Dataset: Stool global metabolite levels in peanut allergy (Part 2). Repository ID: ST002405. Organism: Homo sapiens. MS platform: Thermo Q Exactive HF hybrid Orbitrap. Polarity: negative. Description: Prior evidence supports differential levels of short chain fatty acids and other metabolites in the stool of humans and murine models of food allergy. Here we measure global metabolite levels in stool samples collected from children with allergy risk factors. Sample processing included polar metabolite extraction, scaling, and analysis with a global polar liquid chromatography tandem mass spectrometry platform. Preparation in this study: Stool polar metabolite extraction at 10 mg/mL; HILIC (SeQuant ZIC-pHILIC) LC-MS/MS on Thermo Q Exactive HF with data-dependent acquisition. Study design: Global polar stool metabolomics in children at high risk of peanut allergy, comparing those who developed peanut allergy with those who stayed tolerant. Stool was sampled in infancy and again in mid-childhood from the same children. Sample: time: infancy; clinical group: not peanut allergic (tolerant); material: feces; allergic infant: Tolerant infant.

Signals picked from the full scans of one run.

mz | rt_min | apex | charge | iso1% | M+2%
89.0384 | 17.99 | 6.0e4 | - | - | -
96.9591 | 17.99 | 4.9e4 | - | - | -
105.9350 | 17.99 | 4.0e4 | - | - | -
96.9764 | 18.03 | 4.1e4 | - | - | -
89.0080 | 18.06 | 5.5e4 | - | - | -
140.9650 | 18.06 | 4.2e4 | - | - | -
87.0077 | 18.08 | 6.8e4 | - | - | -
94.9919 | 18.12 | 5.8e4 | - | - | -
291.8950 | 18.12 | 4.3e4 | - | - | -
400.8677 | 18.14 | 5.0e4 | - | - | -
180.9576 | 18.16 | 4.2e4 | 1 | 17 | 14
94.9918 | 18.23 | 6.3e4 | - | - | -
89.0387 | 18.25 | 6.2e4 | - | - | -
183.9995 | 18.40 | 5.9e4 | - | - | -
94.9626 | 18.45 | 3.8e4 | - | - | -
101.0598 | 18.47 | 6.6e4 | - | - | -
328.8790 | 18.47 | 6.3e4 | - | - | -
115.0393 | 18.47 | 3.8e4 | - | - | -
89.0382 | 18.49 | 5.1e4 | - | - | -
91.0389 | 18.51 | 5.6e4 | - | - | -
105.9350 | 18.51 | 4.3e4 | - | - | -
394.8507 | 18.54 | 4.6e4 | - | - | -
122.9667 | 18.56 | 2.0e5 | - | - | -
89.0386 | 18.58 | 6.0e4 | - | - | -
87.0077 | 18.69 | 6.3e4 | - | - | -
129.0550 | 18.72 | 4.1e4 | - | - | -
184.9675 | 18.74 | 9.5e4 | - | - | -
112.9364 | 18.81 | 1.7e5 | - | - | -
121.0287 | 18.81 | 1.6e5 | - | - | -
143.1071 | 18.81 | 1.5e5 | - | - | -
93.0178 | 18.90 | 4.0e4 | - | - | -
89.0084 | 18.96 | 6.0e4 | - | - | -
94.9918 | 18.99 | 6.6e4 | - | - | -
288.8865 | 18.99 | 5.0e4 | - | - | -
96.9764 | 18.99 | 3.9e4 | - | - | -
89.0382 | 19.03 | 5.5e4 | - | - | -
89.0079 | 19.05 | 6.1e4 | - | - | -
96.9591 | 19.05 | 5.5e4 | - | - | -
101.0234 | 19.10 | 6.8e4 | - | - | -
171.1386 | 19.19 | 4.0e4 | - | - | -
128.0346 | 19.19 | 3.9e4 | - | - | -
121.0287 | 19.21 | 1.7e5 | - | - | -
93.0003 | 19.21 | 6.5e4 | - | - | -
91.0388 | 19.26 | 6.2e4 | - | - | -
171.1385 | 19.26 | 5.7e4 | - | - | -
89.0081 | 19.28 | 6.0e4 | - | - | -
94.9631 | 19.28 | 4.0e4 | - | - | -
96.9763 | 19.30 | 4.6e4 | - | - | -
172.9574 | 19.32 | 1.9e5 | - | - | -
95.9791 | 19.32 | 9.1e4 | 1 | 11 | -
94.9918 | 19.32 | 7.9e4 | - | - | -
229.0803 | 19.32 | 6.2e4 | - | - | -
185.0901 | 19.32 | 6.0e4 | 1 | 4 | -
93.0178 | 19.32 | 4.8e4 | - | - | -
357.0267 | 19.32 | 4.0e4 | - | - | -
153.1117 | 19.35 | 7.1e4 | - | - | -
89.0385 | 19.35 | 6.3e4 | - | - | -
87.0077 | 19.35 | 6.0e4 | - | - | -
230.0754 | 19.35 | 4.8e4 | - | - | -
98.0237 | 19.35 | 4.4e4 | - | - | -
92.0205 | 19.37 | 7.1e4 | 1 | 8 | -
74.9897 | 19.37 | 6.9e4 | 1 | 11 | -
89.0078 | 19.37 | 4.2e4 | - | - | -
96.9763 | 19.37 | 3.8e4 | - | - | -
129.0548 | 19.39 | 4.2e4 | - | - | -
114.0551 | 19.41 | 7.6e4 | - | - | -
143.1071 | 19.43 | 1.5e5 | - | - | -
115.0756 | 19.43 | 1.1e5 | - | - | -
80.0107 | 19.43 | 5.3e4 | - | - | -
232.9758 | 19.43 | 4.0e4 | - | - | -
89.0085 | 19.45 | 5.9e4 | - | - | -
96.9764 | 19.47 | 4.2e4 | - | - | -
89.0385 | 19.49 | 6.7e4 | - | - | -
101.0234 | 19.49 | 5.4e4 | - | - | -
89.0079 | 19.54 | 5.6e4 | - | - | -
91.0389 | 19.60 | 6.1e4 | - | - | -
96.9763 | 19.62 | 4.0e4 | - | - | -
134.9604 | 19.64 | 7.7e4 | - | - | -
129.0550 | 19.67 | 4.4e4 | - | - | -
94.9919 | 19.69 | 7.4e4 | - | - | -
89.0083 | 19.73 | 5.3e4 | - | - | -
89.0391 | 19.73 | 4.9e4 | - | - | -
105.9351 | 19.73 | 4.1e4 | - | - | -
114.0551 | 19.77 | 7.1e4 | - | - | -
89.0079 | 19.84 | 6.3e4 | - | - | -
129.0549 | 19.88 | 3.9e4 | - | - | -
105.9350 | 19.97 | 5.4e4 | - | - | -
140.9649 | 19.97 | 4.3e4 | 1 | 14 | -
96.9763 | 19.97 | 4.1e4 | - | - | -
101.0234 | 20.07 | 5.5e4 | - | - | -
89.0384 | 20.09 | 6.3e4 | - | - | -
171.1384 | 20.09 | 6.0e4 | - | - | -
91.0388 | 20.11 | 6.3e4 | - | - | -
94.9632 | 20.11 | 3.9e4 | - | - | -
96.9763 | 20.16 | 4.4e4 | - | - | -
116.9276 | 20.18 | 4.2e4 | - | - | -
89.0084 | 20.22 | 6.1e4 | - | - | -
101.0598 | 20.24 | 7.0e4 | - | - | -
91.0388 | 20.26 | 7.3e4 | - | - | -
115.0755 | 20.35 | 1.0e5 | - | - | -
